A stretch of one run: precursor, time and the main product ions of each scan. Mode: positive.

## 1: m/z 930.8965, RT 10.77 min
<peakList>
<pt mz="265.2521" intensity="2"/>
<pt mz="339.2895" intensity="1"/>
<pt mz="575.5018" intensity="2"/>
<pt mz="577.5190" intensity="2"/>
<pt mz="601.5187" intensity="2"/>
<pt mz="603.5336" intensity="69"/>
<pt mz="605.5478" intensity="3"/>
<pt mz="607.5594" intensity="3"/>
<pt mz="608.5673" intensity="7"/>
<pt mz="609.5709" intensity="7"/>
<pt mz="628.5319" intensity="3"/>
<pt mz="629.5438" intensity="8"/>
<pt mz="631.5645" intensity="100"/>
<pt mz="633.5770" intensity="3"/>
<pt mz="657.5768" intensity="4"/>
<pt mz="659.5939" intensity="1"/>
<pt mz="913.8176" intensity="13"/>
<pt mz="927.8736" intensity="1"/>
</peakList>

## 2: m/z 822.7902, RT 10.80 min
<peakList>
<pt mz="509.4991" intensity="3"/>
<pt mz="521.4706" intensity="2"/>
<pt mz="521.4947" intensity="5"/>
<pt mz="523.5062" intensity="56"/>
<pt mz="535.5026" intensity="2"/>
<pt mz="535.5179" intensity="2"/>
<pt mz="537.4975" intensity="3"/>
<pt mz="537.5237" intensity="9"/>
<pt mz="549.5228" intensity="79"/>
<pt mz="551.4982" intensity="3"/>
<pt mz="551.5355" intensity="9"/>
<pt mz="563.4952" intensity="4"/>
<pt mz="563.5378" intensity="22"/>
<pt mz="565.5171" intensity="2"/>
<pt mz="577.5298" intensity="17"/>
<pt mz="579.5336" intensity="8"/>
<pt mz="805.7654" intensity="16"/>
<pt mz="822.7805" intensity="100"/>
</peakList>

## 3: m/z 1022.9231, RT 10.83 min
<peakList>
<pt mz="88.1131" intensity="4"/>
<pt mz="521.4421" intensity="1"/>
<pt mz="523.4719" intensity="2"/>
<pt mz="549.4903" intensity="1"/>
<pt mz="551.5021" intensity="4"/>
<pt mz="579.5327" intensity="6"/>
<pt mz="710.4691" intensity="1"/>
<pt mz="723.5946" intensity="1"/>
<pt mz="749.6684" intensity="3"/>
<pt mz="777.6978" intensity="1"/>
<pt mz="872.7730" intensity="3"/>
<pt mz="937.8119" intensity="22"/>
<pt mz="940.8252" intensity="1"/>
<pt mz="962.7342" intensity="8"/>
<pt mz="962.7766" intensity="1"/>
<pt mz="962.8046" intensity="1"/>
<pt mz="1005.8614" intensity="6"/>
<pt mz="1022.9117" intensity="100"/>
</peakList>

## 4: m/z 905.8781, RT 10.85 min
<peakList>
<pt mz="265.2532" intensity="2"/>
<pt mz="339.2908" intensity="3"/>
<pt mz="341.3053" intensity="3"/>
<pt mz="575.5036" intensity="3"/>
<pt mz="576.5057" intensity="5"/>
<pt mz="577.5161" intensity="4"/>
<pt mz="578.5220" intensity="6"/>
<pt mz="580.5379" intensity="2"/>
<pt mz="603.5346" intensity="45"/>
<pt mz="604.5378" intensity="78"/>
<pt mz="605.5500" intensity="62"/>
<pt mz="606.5527" intensity="100"/>
<pt mz="607.5660" intensity="14"/>
<pt mz="608.5697" intensity="28"/>
<pt mz="631.5649" intensity="5"/>
<pt mz="632.5687" intensity="11"/>
<pt mz="888.8076" intensity="6"/>
<pt mz="902.9418" intensity="3"/>
</peakList>

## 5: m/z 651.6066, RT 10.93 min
<peakList>
<pt mz="81.0715" intensity="3"/>
<pt mz="149.1303" intensity="1"/>
<pt mz="175.1465" intensity="1"/>
<pt mz="203.1797" intensity="2"/>
<pt mz="215.1814" intensity="2"/>
<pt mz="243.2101" intensity="2"/>
<pt mz="257.2298" intensity="2"/>
<pt mz="259.2413" intensity="1"/>
<pt mz="263.2097" intensity="1"/>
<pt mz="271.2482" intensity="1"/>
<pt mz="349.3020" intensity="1"/>
<pt mz="349.3193" intensity="1"/>
<pt mz="363.3240" intensity="20"/>
<pt mz="369.3510" intensity="32"/>
<pt mz="375.3230" intensity="4"/>
<pt mz="389.3372" intensity="1"/>
<pt mz="443.3719" intensity="2"/>
<pt mz="651.6055" intensity="100"/>
</peakList>

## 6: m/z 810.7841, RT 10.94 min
<peakList>
<pt mz="184.0734" intensity="8"/>
<pt mz="281.2880" intensity="2"/>
<pt mz="321.2091" intensity="3"/>
<pt mz="369.3520" intensity="6"/>
<pt mz="370.3517" intensity="6"/>
<pt mz="381.2284" intensity="3"/>
<pt mz="382.2309" intensity="2"/>
<pt mz="509.4944" intensity="5"/>
<pt mz="523.4612" intensity="3"/>
<pt mz="537.5229" intensity="100"/>
<pt mz="551.4979" intensity="11"/>
<pt mz="565.5583" intensity="9"/>
<pt mz="593.5839" intensity="4"/>
<pt mz="749.5775" intensity="3"/>
<pt mz="750.5768" intensity="34"/>
<pt mz="793.7448" intensity="4"/>
<pt mz="793.7708" intensity="8"/>
<pt mz="810.7870" intensity="42"/>
</peakList>

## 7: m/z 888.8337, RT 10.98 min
<peakList>
<pt mz="563.5436" intensity="1"/>
<pt mz="565.5582" intensity="1"/>
<pt mz="587.5392" intensity="7"/>
<pt mz="589.5562" intensity="58"/>
<pt mz="591.5710" intensity="59"/>
<pt mz="593.5828" intensity="1"/>
<pt mz="601.5184" intensity="13"/>
<pt mz="603.5325" intensity="6"/>
<pt mz="615.5724" intensity="5"/>
<pt mz="617.5879" intensity="1"/>
<pt mz="871.8116" intensity="16"/>
<pt mz="888.8249" intensity="100"/>
</peakList>

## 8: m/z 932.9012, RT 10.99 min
<peakList>
<pt mz="265.2535" intensity="3"/>
<pt mz="339.2911" intensity="1"/>
<pt mz="549.4869" intensity="3"/>
<pt mz="575.5038" intensity="3"/>
<pt mz="577.5196" intensity="26"/>
<pt mz="603.5342" intensity="66"/>
<pt mz="605.5497" intensity="56"/>
<pt mz="607.5658" intensity="2"/>
<pt mz="631.5656" intensity="57"/>
<pt mz="633.5804" intensity="100"/>
<pt mz="635.5999" intensity="3"/>
<pt mz="659.5977" intensity="30"/>
<pt mz="661.6110" intensity="3"/>
<pt mz="687.6290" intensity="2"/>
<pt mz="897.8239" intensity="1"/>
<pt mz="915.8378" intensity="11"/>
<pt mz="929.8811" intensity="3"/>
</peakList>

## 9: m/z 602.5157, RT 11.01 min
<peakList>
<pt mz="88.1131" intensity="60"/>
<pt mz="217.1225" intensity="2"/>
<pt mz="252.2713" intensity="4"/>
<pt mz="555.2650" intensity="1"/>
<pt mz="602.5187" intensity="100"/>
</peakList>

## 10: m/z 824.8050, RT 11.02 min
<peakList>
<pt mz="523.5090" intensity="16"/>
<pt mz="537.5223" intensity="22"/>
<pt mz="551.5368" intensity="100"/>
<pt mz="565.5496" intensity="19"/>
<pt mz="579.5331" intensity="4"/>
<pt mz="579.5698" intensity="3"/>
<pt mz="807.7753" intensity="16"/>
<pt mz="824.7966" intensity="65"/>
</peakList>

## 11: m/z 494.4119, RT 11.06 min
<peakList>
<pt mz="60.0825" intensity="2"/>
<pt mz="61.0884" intensity="2"/>
<pt mz="88.1121" intensity="4"/>
<pt mz="102.1283" intensity="100"/>
<pt mz="103.1317" intensity="44"/>
<pt mz="104.1373" intensity="6"/>
<pt mz="214.1389" intensity="1"/>
<pt mz="356.9876" intensity="2"/>
<pt mz="407.2204" intensity="2"/>
<pt mz="407.2660" intensity="2"/>
<pt mz="413.1056" intensity="1"/>
<pt mz="494.4112" intensity="83"/>
</peakList>

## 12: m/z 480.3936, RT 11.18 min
<peakList>
<pt mz="88.1133" intensity="79"/>
<pt mz="89.1165" intensity="29"/>
<pt mz="90.1199" intensity="2"/>
<pt mz="344.9431" intensity="1"/>
<pt mz="372.9604" intensity="1"/>
<pt mz="480.3925" intensity="100"/>
</peakList>

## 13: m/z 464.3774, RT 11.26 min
<peakList>
<pt mz="74.0991" intensity="76"/>
<pt mz="88.1145" intensity="18"/>
<pt mz="102.1295" intensity="7"/>
<pt mz="341.0205" intensity="2"/>
<pt mz="343.0109" intensity="3"/>
<pt mz="377.2090" intensity="6"/>
<pt mz="377.2487" intensity="4"/>
<pt mz="381.1956" intensity="9"/>
<pt mz="381.2562" intensity="2"/>
<pt mz="417.3169" intensity="1"/>
<pt mz="423.3298" intensity="3"/>
<pt mz="447.1246" intensity="8"/>
<pt mz="464.3720" intensity="100"/>
</peakList>

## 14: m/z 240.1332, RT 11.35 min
<peakList>
<pt mz="84.0824" intensity="3"/>
<pt mz="85.0407" intensity="27"/>
<pt mz="88.1152" intensity="4"/>
<pt mz="111.0576" intensity="3"/>
<pt mz="127.0867" intensity="53"/>
<pt mz="149.0215" intensity="4"/>
<pt mz="153.1013" intensity="2"/>
<pt mz="155.1173" intensity="2"/>
<pt mz="156.0766" intensity="3"/>
<pt mz="157.9746" intensity="2"/>
<pt mz="158.0129" intensity="2"/>
<pt mz="164.0759" intensity="3"/>
<pt mz="180.9787" intensity="11"/>
<pt mz="181.0941" intensity="2"/>
<pt mz="195.1258" intensity="3"/>
<pt mz="198.0869" intensity="6"/>
<pt mz="198.1293" intensity="4"/>
<pt mz="240.1341" intensity="100"/>
</peakList>

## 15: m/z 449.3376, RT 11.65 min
<peakList>
<pt mz="59.0631" intensity="45"/>
<pt mz="88.1130" intensity="2"/>
<pt mz="102.1288" intensity="6"/>
<pt mz="350.3417" intensity="1"/>
<pt mz="362.2254" intensity="1"/>
<pt mz="366.1660" intensity="1"/>
<pt mz="379.9218" intensity="1"/>
<pt mz="388.9116" intensity="1"/>
<pt mz="414.3138" intensity="1"/>
<pt mz="431.3286" intensity="1"/>
<pt mz="431.4503" intensity="1"/>
<pt mz="449.3433" intensity="100"/>
</peakList>

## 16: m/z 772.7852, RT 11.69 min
<peakList>
<pt mz="97.1024" intensity="1"/>
<pt mz="139.1455" intensity="1"/>
<pt mz="153.1619" intensity="2"/>
<pt mz="167.1777" intensity="2"/>
<pt mz="184.0748" intensity="3"/>
<pt mz="251.2691" intensity="1"/>
<pt mz="279.2314" intensity="4"/>
<pt mz="298.2750" intensity="2"/>
<pt mz="475.5236" intensity="31"/>
<pt mz="489.4721" intensity="1"/>
<pt mz="492.5523" intensity="5"/>
<pt mz="571.6178" intensity="3"/>
<pt mz="643.6409" intensity="2"/>
<pt mz="657.6634" intensity="2"/>
<pt mz="671.5638" intensity="1"/>
<pt mz="712.8269" intensity="1"/>
<pt mz="755.7625" intensity="55"/>
<pt mz="772.7888" intensity="100"/>
</peakList>

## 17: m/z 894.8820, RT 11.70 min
<peakList>
<pt mz="537.5220" intensity="4"/>
<pt mz="551.5024" intensity="7"/>
<pt mz="565.5527" intensity="4"/>
<pt mz="579.5340" intensity="4"/>
<pt mz="593.5865" intensity="30"/>
<pt mz="607.5626" intensity="4"/>
<pt mz="621.6176" intensity="100"/>
<pt mz="635.5989" intensity="2"/>
<pt mz="649.6500" intensity="6"/>
<pt mz="829.6561" intensity="2"/>
<pt mz="859.7076" intensity="3"/>
<pt mz="877.8566" intensity="14"/>
<pt mz="894.8781" intensity="72"/>
</peakList>

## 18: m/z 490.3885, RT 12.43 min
<peakList>
<pt mz="55.0573" intensity="1"/>
<pt mz="83.0868" intensity="3"/>
<pt mz="88.1133" intensity="4"/>
<pt mz="100.1130" intensity="40"/>
<pt mz="102.1301" intensity="2"/>
<pt mz="149.0211" intensity="1"/>
<pt mz="317.1000" intensity="1"/>
<pt mz="318.1225" intensity="1"/>
<pt mz="370.3541" intensity="1"/>
<pt mz="371.2411" intensity="2"/>
<pt mz="391.2819" intensity="2"/>
<pt mz="403.2479" intensity="1"/>
<pt mz="407.2127" intensity="1"/>
<pt mz="430.2624" intensity="1"/>
<pt mz="455.3345" intensity="2"/>
<pt mz="473.2933" intensity="1"/>
<pt mz="473.3311" intensity="2"/>
<pt mz="490.3882" intensity="100"/>
</peakList>

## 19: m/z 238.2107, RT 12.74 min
<peakList>
<pt mz="84.0819" intensity="9"/>
<pt mz="88.1133" intensity="100"/>
<pt mz="95.0248" intensity="1"/>
<pt mz="98.9775" intensity="2"/>
<pt mz="112.0508" intensity="4"/>
<pt mz="127.0880" intensity="2"/>
<pt mz="136.0501" intensity="2"/>
<pt mz="137.0347" intensity="4"/>
<pt mz="137.0726" intensity="4"/>
<pt mz="154.0617" intensity="3"/>
<pt mz="154.0968" intensity="6"/>
<pt mz="155.0805" intensity="4"/>
<pt mz="155.1171" intensity="2"/>
<pt mz="179.0812" intensity="3"/>
<pt mz="196.1101" intensity="9"/>
<pt mz="196.1443" intensity="16"/>
<pt mz="221.1523" intensity="8"/>
<pt mz="238.2105" intensity="18"/>
</peakList>

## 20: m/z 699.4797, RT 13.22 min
<peakList>
<pt mz="120.9653" intensity="3"/>
<pt mz="429.2346" intensity="2"/>
<pt mz="579.5344" intensity="78"/>
<pt mz="601.5149" intensity="100"/>
</peakList>

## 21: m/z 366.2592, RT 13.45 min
<peakList>
<pt mz="88.1133" intensity="73"/>
<pt mz="102.1304" intensity="2"/>
<pt mz="181.0640" intensity="1"/>
<pt mz="201.0461" intensity="10"/>
<pt mz="223.1077" intensity="4"/>
<pt mz="257.2098" intensity="1"/>
<pt mz="265.1287" intensity="2"/>
<pt mz="265.1606" intensity="2"/>
<pt mz="279.0934" intensity="100"/>
<pt mz="279.1842" intensity="2"/>
<pt mz="282.1844" intensity="3"/>
<pt mz="283.1467" intensity="2"/>
<pt mz="283.2101" intensity="2"/>
<pt mz="324.1919" intensity="3"/>
<pt mz="331.2522" intensity="5"/>
<pt mz="349.2410" intensity="2"/>
<pt mz="349.2974" intensity="2"/>
<pt mz="366.2614" intensity="21"/>
</peakList>

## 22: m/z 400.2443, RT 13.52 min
<peakList>
<pt mz="88.1133" intensity="100"/>
<pt mz="102.1288" intensity="3"/>
<pt mz="220.9223" intensity="1"/>
<pt mz="271.1539" intensity="6"/>
<pt mz="279.9319" intensity="2"/>
<pt mz="311.2922" intensity="2"/>
<pt mz="339.9695" intensity="2"/>
<pt mz="382.3092" intensity="1"/>
<pt mz="383.2817" intensity="6"/>
<pt mz="400.2502" intensity="51"/>
</peakList>

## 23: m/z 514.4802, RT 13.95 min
<peakList>
<pt mz="88.1133" intensity="78"/>
<pt mz="100.1142" intensity="2"/>
<pt mz="102.1289" intensity="3"/>
<pt mz="116.1443" intensity="3"/>
<pt mz="124.0845" intensity="1"/>
<pt mz="212.9449" intensity="1"/>
<pt mz="240.9447" intensity="1"/>
<pt mz="289.9746" intensity="1"/>
<pt mz="301.1443" intensity="2"/>
<pt mz="402.0927" intensity="2"/>
<pt mz="413.2675" intensity="56"/>
<pt mz="415.2140" intensity="3"/>
<pt mz="514.4836" intensity="100"/>
</peakList>

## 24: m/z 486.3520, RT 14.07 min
<peakList>
<pt mz="59.0628" intensity="3"/>
<pt mz="88.1131" intensity="38"/>
<pt mz="102.1264" intensity="4"/>
<pt mz="116.1394" intensity="1"/>
<pt mz="128.9543" intensity="1"/>
<pt mz="269.1117" intensity="5"/>
<pt mz="398.0721" intensity="1"/>
<pt mz="399.1993" intensity="1"/>
<pt mz="399.2542" intensity="4"/>
<pt mz="399.2811" intensity="2"/>
<pt mz="426.1179" intensity="1"/>
<pt mz="426.2083" intensity="1"/>
<pt mz="427.2987" intensity="1"/>
<pt mz="442.0554" intensity="1"/>
<pt mz="486.3548" intensity="100"/>
</peakList>

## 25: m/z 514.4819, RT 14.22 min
<peakList>
<pt mz="88.1132" intensity="78"/>
<pt mz="100.1140" intensity="2"/>
<pt mz="102.1295" intensity="3"/>
<pt mz="116.1421" intensity="2"/>
<pt mz="289.9668" intensity="2"/>
<pt mz="413.2671" intensity="53"/>
<pt mz="514.4855" intensity="100"/>
</peakList>

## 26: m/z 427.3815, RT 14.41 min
<peakList>
<pt mz="71.0863" intensity="3"/>
<pt mz="88.1134" intensity="28"/>
<pt mz="102.1281" intensity="21"/>
<pt mz="121.1027" intensity="5"/>
<pt mz="139.1131" intensity="11"/>
<pt mz="185.1171" intensity="78"/>
<pt mz="203.1256" intensity="5"/>
<pt mz="239.1436" intensity="3"/>
<pt mz="297.2462" intensity="14"/>
<pt mz="315.2567" intensity="12"/>
<pt mz="323.0400" intensity="3"/>
<pt mz="326.1920" intensity="5"/>
<pt mz="340.1919" intensity="9"/>
<pt mz="340.2186" intensity="8"/>
<pt mz="344.9842" intensity="7"/>
<pt mz="367.2090" intensity="5"/>
<pt mz="383.2457" intensity="3"/>
<pt mz="427.3756" intensity="100"/>
</peakList>

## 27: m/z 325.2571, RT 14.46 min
<peakList>
<pt mz="84.0822" intensity="5"/>
<pt mz="88.1135" intensity="100"/>
<pt mz="102.1295" intensity="3"/>
<pt mz="127.0864" intensity="3"/>
<pt mz="180.1757" intensity="2"/>
<pt mz="181.0607" intensity="2"/>
<pt mz="196.1449" intensity="4"/>
<pt mz="208.1689" intensity="6"/>
<pt mz="223.1086" intensity="8"/>
<pt mz="224.1115" intensity="2"/>
<pt mz="224.1407" intensity="2"/>
<pt mz="224.1750" intensity="3"/>
<pt mz="238.1549" intensity="17"/>
<pt mz="242.1875" intensity="12"/>
<pt mz="264.9901" intensity="10"/>
<pt mz="283.1805" intensity="3"/>
<pt mz="308.2582" intensity="2"/>
<pt mz="325.2599" intensity="69"/>
</peakList>

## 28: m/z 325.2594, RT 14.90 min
<peakList>
<pt mz="84.0817" intensity="5"/>
<pt mz="88.1133" intensity="100"/>
<pt mz="102.1289" intensity="3"/>
<pt mz="127.0871" intensity="2"/>
<pt mz="139.0143" intensity="2"/>
<pt mz="196.1442" intensity="6"/>
<pt mz="208.1710" intensity="6"/>
<pt mz="221.0212" intensity="3"/>
<pt mz="222.9787" intensity="4"/>
<pt mz="223.1097" intensity="8"/>
<pt mz="224.1063" intensity="2"/>
<pt mz="238.1557" intensity="17"/>
<pt mz="242.1850" intensity="14"/>
<pt mz="264.9862" intensity="11"/>
<pt mz="266.1904" intensity="3"/>
<pt mz="283.1738" intensity="6"/>
<pt mz="308.2580" intensity="3"/>
<pt mz="325.2623" intensity="74"/>
</peakList>

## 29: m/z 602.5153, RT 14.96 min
<peakList>
<pt mz="88.1133" intensity="44"/>
<pt mz="212.1398" intensity="1"/>
<pt mz="384.3180" intensity="1"/>
<pt mz="385.3220" intensity="1"/>
<pt mz="440.3745" intensity="1"/>
<pt mz="525.2180" intensity="1"/>
<pt mz="525.2288" intensity="1"/>
<pt mz="537.2623" intensity="1"/>
<pt mz="540.8484" intensity="1"/>
<pt mz="540.9436" intensity="1"/>
<pt mz="567.3337" intensity="1"/>
<pt mz="584.7635" intensity="1"/>
<pt mz="602.5154" intensity="100"/>
</peakList>

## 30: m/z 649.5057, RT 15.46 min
<peakList>
<pt mz="88.1125" intensity="14"/>
<pt mz="259.1272" intensity="1"/>
<pt mz="562.4009" intensity="100"/>
<pt mz="649.4973" intensity="65"/>
</peakList>

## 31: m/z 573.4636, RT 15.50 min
<peakList>
<pt mz="59.0630" intensity="18"/>
<pt mz="88.1129" intensity="1"/>
<pt mz="355.2823" intensity="1"/>
<pt mz="356.2839" intensity="1"/>
<pt mz="384.3242" intensity="1"/>
<pt mz="412.3445" intensity="1"/>
<pt mz="413.2671" intensity="2"/>
<pt mz="453.1782" intensity="1"/>
<pt mz="455.2275" intensity="1"/>
<pt mz="513.1738" intensity="2"/>
<pt mz="513.2034" intensity="1"/>
<pt mz="513.2466" intensity="1"/>
<pt mz="538.3363" intensity="1"/>
<pt mz="556.3275" intensity="1"/>
<pt mz="573.4650" intensity="100"/>
</peakList>

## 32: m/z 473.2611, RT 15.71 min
<peakList>
<pt mz="59.0629" intensity="8"/>
<pt mz="88.1138" intensity="3"/>
<pt mz="102.1284" intensity="2"/>
<pt mz="301.1434" intensity="4"/>
<pt mz="378.9206" intensity="2"/>
<pt mz="413.2671" intensity="100"/>
<pt mz="414.2699" intensity="13"/>
<pt mz="415.2722" intensity="2"/>
<pt mz="438.9460" intensity="1"/>
<pt mz="473.2671" intensity="62"/>
</peakList>

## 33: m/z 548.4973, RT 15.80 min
<peakList>
<pt mz="88.1131" intensity="3"/>
<pt mz="102.1288" intensity="4"/>
<pt mz="107.0500" intensity="17"/>
<pt mz="149.0598" intensity="38"/>
<pt mz="163.1116" intensity="5"/>
<pt mz="167.0698" intensity="20"/>
<pt mz="205.1217" intensity="3"/>
<pt mz="219.1747" intensity="2"/>
<pt mz="317.1079" intensity="4"/>
<pt mz="419.3524" intensity="87"/>
<pt mz="468.4023" intensity="2"/>
<pt mz="475.4139" intensity="100"/>
<pt mz="488.2647" intensity="2"/>
<pt mz="489.2533" intensity="6"/>
<pt mz="513.4160" intensity="1"/>
<pt mz="531.4053" intensity="2"/>
<pt mz="531.4781" intensity="16"/>
<pt mz="548.5031" intensity="97"/>
</peakList>

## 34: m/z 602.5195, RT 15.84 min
<peakList>
<pt mz="88.1131" intensity="57"/>
<pt mz="212.1234" intensity="1"/>
<pt mz="217.1283" intensity="2"/>
<pt mz="384.3206" intensity="1"/>
<pt mz="413.2590" intensity="1"/>
<pt mz="441.3717" intensity="1"/>
<pt mz="462.8008" intensity="2"/>
<pt mz="525.2232" intensity="2"/>
<pt mz="529.2937" intensity="1"/>
<pt mz="537.2670" intensity="1"/>
<pt mz="542.2830" intensity="1"/>
<pt mz="542.8222" intensity="1"/>
<pt mz="542.8578" intensity="2"/>
<pt mz="558.9113" intensity="1"/>
<pt mz="558.9572" intensity="1"/>
<pt mz="585.3455" intensity="1"/>
<pt mz="585.8350" intensity="1"/>
<pt mz="602.5204" intensity="100"/>
</peakList>

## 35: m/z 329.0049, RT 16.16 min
<peakList>
<pt mz="80.9740" intensity="4"/>
<pt mz="88.1137" intensity="18"/>
<pt mz="98.9847" intensity="98"/>
<pt mz="102.1282" intensity="19"/>
<pt mz="107.9673" intensity="5"/>
<pt mz="165.0378" intensity="3"/>
<pt mz="174.9921" intensity="42"/>
<pt mz="176.9907" intensity="19"/>
<pt mz="181.0497" intensity="9"/>
<pt mz="183.9887" intensity="5"/>
<pt mz="251.0004" intensity="21"/>
<pt mz="252.9974" intensity="39"/>
<pt mz="262.9793" intensity="4"/>
<pt mz="268.9322" intensity="6"/>
<pt mz="270.1432" intensity="7"/>
<pt mz="312.1562" intensity="5"/>
<pt mz="312.3266" intensity="3"/>
<pt mz="329.0049" intensity="100"/>
</peakList>

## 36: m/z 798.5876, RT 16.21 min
<peakList>
<pt mz="113.1334" intensity="2"/>
<pt mz="149.0234" intensity="18"/>
<pt mz="167.0337" intensity="7"/>
<pt mz="261.1483" intensity="4"/>
<pt mz="279.1609" intensity="8"/>
<pt mz="391.2847" intensity="100"/>
<pt mz="408.3128" intensity="3"/>
<pt mz="738.4368" intensity="3"/>
<pt mz="738.8523" intensity="1"/>
<pt mz="747.5117" intensity="3"/>
<pt mz="798.5863" intensity="37"/>
</peakList>

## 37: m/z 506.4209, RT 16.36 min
<peakList>
<pt mz="74.0988" intensity="1"/>
<pt mz="88.1133" intensity="20"/>
<pt mz="102.1287" intensity="6"/>
<pt mz="116.1441" intensity="100"/>
<pt mz="506.4193" intensity="48"/>
</peakList>

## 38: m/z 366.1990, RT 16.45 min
<peakList>
<pt mz="84.0820" intensity="1"/>
<pt mz="88.1129" intensity="77"/>
<pt mz="102.1284" intensity="2"/>
<pt mz="201.0462" intensity="11"/>
<pt mz="223.1093" intensity="4"/>
<pt mz="261.9993" intensity="1"/>
<pt mz="263.0168" intensity="1"/>
<pt mz="265.1286" intensity="1"/>
<pt mz="279.0932" intensity="100"/>
<pt mz="279.1808" intensity="2"/>
<pt mz="282.1822" intensity="3"/>
<pt mz="283.1763" intensity="2"/>
<pt mz="324.1963" intensity="2"/>
<pt mz="331.2493" intensity="4"/>
<pt mz="349.2003" intensity="1"/>
<pt mz="349.2564" intensity="1"/>
<pt mz="349.2892" intensity="1"/>
<pt mz="366.1987" intensity="36"/>
</peakList>

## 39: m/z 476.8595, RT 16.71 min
<peakList>
<pt mz="86.0972" intensity="19"/>
<pt mz="88.1136" intensity="37"/>
<pt mz="105.0265" intensity="29"/>
<pt mz="128.9540" intensity="33"/>
<pt mz="187.0311" intensity="17"/>
<pt mz="263.0197" intensity="100"/>
<pt mz="269.0342" intensity="51"/>
<pt mz="345.0887" intensity="31"/>
<pt mz="398.8448" intensity="33"/>
<pt mz="398.8842" intensity="16"/>
<pt mz="416.9171" intensity="42"/>
<pt mz="416.9473" intensity="42"/>
<pt mz="416.9790" intensity="42"/>
<pt mz="417.0226" intensity="67"/>
<pt mz="432.9789" intensity="56"/>
<pt mz="433.0229" intensity="26"/>
<pt mz="458.8566" intensity="79"/>
<pt mz="459.2703" intensity="26"/>
</peakList>

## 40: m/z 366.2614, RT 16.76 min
<peakList>
<pt mz="84.0820" intensity="1"/>
<pt mz="88.1132" intensity="65"/>
<pt mz="102.1287" intensity="2"/>
<pt mz="181.0610" intensity="1"/>
<pt mz="201.0467" intensity="10"/>
<pt mz="223.1071" intensity="3"/>
<pt mz="261.9937" intensity="1"/>
<pt mz="265.1279" intensity="1"/>
<pt mz="279.0930" intensity="100"/>
<pt mz="279.1803" intensity="3"/>
<pt mz="282.1800" intensity="2"/>
<pt mz="283.1386" intensity="1"/>
<pt mz="283.1750" intensity="2"/>
<pt mz="324.2000" intensity="2"/>
<pt mz="331.2502" intensity="5"/>
<pt mz="349.2613" intensity="2"/>
<pt mz="366.2620" intensity="23"/>
</peakList>

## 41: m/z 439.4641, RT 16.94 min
<peakList>
<pt mz="88.1132" intensity="100"/>
<pt mz="89.1166" intensity="3"/>
<pt mz="102.1280" intensity="9"/>
<pt mz="239.1499" intensity="2"/>
<pt mz="269.1621" intensity="3"/>
<pt mz="338.2096" intensity="2"/>
<pt mz="352.1971" intensity="3"/>
<pt mz="352.2275" intensity="6"/>
<pt mz="352.3576" intensity="15"/>
<pt mz="356.2522" intensity="1"/>
<pt mz="357.1493" intensity="3"/>
<pt mz="379.2451" intensity="3"/>
<pt mz="398.2960" intensity="6"/>
<pt mz="422.3537" intensity="2"/>
<pt mz="439.4612" intensity="74"/>
</peakList>

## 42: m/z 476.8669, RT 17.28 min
<peakList>
<pt mz="128.9536" intensity="50"/>
<pt mz="263.0201" intensity="61"/>
<pt mz="269.0338" intensity="38"/>
<pt mz="345.0940" intensity="70"/>
<pt mz="347.9899" intensity="31"/>
<pt mz="356.9184" intensity="16"/>
<pt mz="356.9364" intensity="63"/>
<pt mz="372.9056" intensity="56"/>
<pt mz="372.9410" intensity="16"/>
<pt mz="398.8386" intensity="62"/>
<pt mz="398.8992" intensity="25"/>
<pt mz="416.9252" intensity="60"/>
<pt mz="416.9699" intensity="51"/>
<pt mz="417.0016" intensity="34"/>
<pt mz="432.9712" intensity="82"/>
<pt mz="433.0423" intensity="43"/>
<pt mz="459.2787" intensity="27"/>
<pt mz="476.8649" intensity="100"/>
</peakList>

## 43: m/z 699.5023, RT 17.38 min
<peakList>
<pt mz="429.2416" intensity="3"/>
<pt mz="579.5328" intensity="75"/>
<pt mz="601.5153" intensity="100"/>
</peakList>

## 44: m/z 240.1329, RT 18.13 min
<peakList>
<pt mz="84.0844" intensity="5"/>
<pt mz="85.0416" intensity="27"/>
<pt mz="88.1126" intensity="3"/>
<pt mz="114.0307" intensity="2"/>
<pt mz="127.0869" intensity="60"/>
<pt mz="139.0461" intensity="4"/>
<pt mz="149.0259" intensity="3"/>
<pt mz="153.1028" intensity="3"/>
<pt mz="156.0425" intensity="3"/>
<pt mz="157.0950" intensity="3"/>
<pt mz="164.0740" intensity="3"/>
<pt mz="180.9813" intensity="6"/>
<pt mz="181.1387" intensity="3"/>
<pt mz="198.0880" intensity="6"/>
<pt mz="198.1248" intensity="8"/>
<pt mz="223.1126" intensity="7"/>
<pt mz="223.1573" intensity="5"/>
<pt mz="240.1345" intensity="100"/>
</peakList>

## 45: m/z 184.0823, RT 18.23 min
<peakList>
<pt mz="58.0677" intensity="4"/>
<pt mz="59.0632" intensity="9"/>
<pt mz="82.9992" intensity="100"/>
<pt mz="84.0825" intensity="15"/>
<pt mz="88.1143" intensity="3"/>
<pt mz="100.0475" intensity="3"/>
<pt mz="101.0089" intensity="47"/>
<pt mz="101.1078" intensity="18"/>
<pt mz="101.9498" intensity="5"/>
<pt mz="124.0247" intensity="70"/>
<pt mz="125.1060" intensity="4"/>
<pt mz="127.0876" intensity="3"/>
<pt mz="142.0994" intensity="10"/>
<pt mz="142.9774" intensity="2"/>
<pt mz="143.0175" intensity="7"/>
<pt mz="143.0554" intensity="54"/>
<pt mz="161.0676" intensity="3"/>
<pt mz="184.0821" intensity="31"/>
</peakList>

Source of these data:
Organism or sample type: Homo sapiens
Study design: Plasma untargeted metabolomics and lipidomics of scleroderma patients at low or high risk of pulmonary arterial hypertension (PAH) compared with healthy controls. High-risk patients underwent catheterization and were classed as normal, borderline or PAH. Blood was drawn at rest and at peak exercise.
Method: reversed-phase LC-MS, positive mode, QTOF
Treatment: peak exercise
Clinical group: healthy control
Material: plasma
Dataset: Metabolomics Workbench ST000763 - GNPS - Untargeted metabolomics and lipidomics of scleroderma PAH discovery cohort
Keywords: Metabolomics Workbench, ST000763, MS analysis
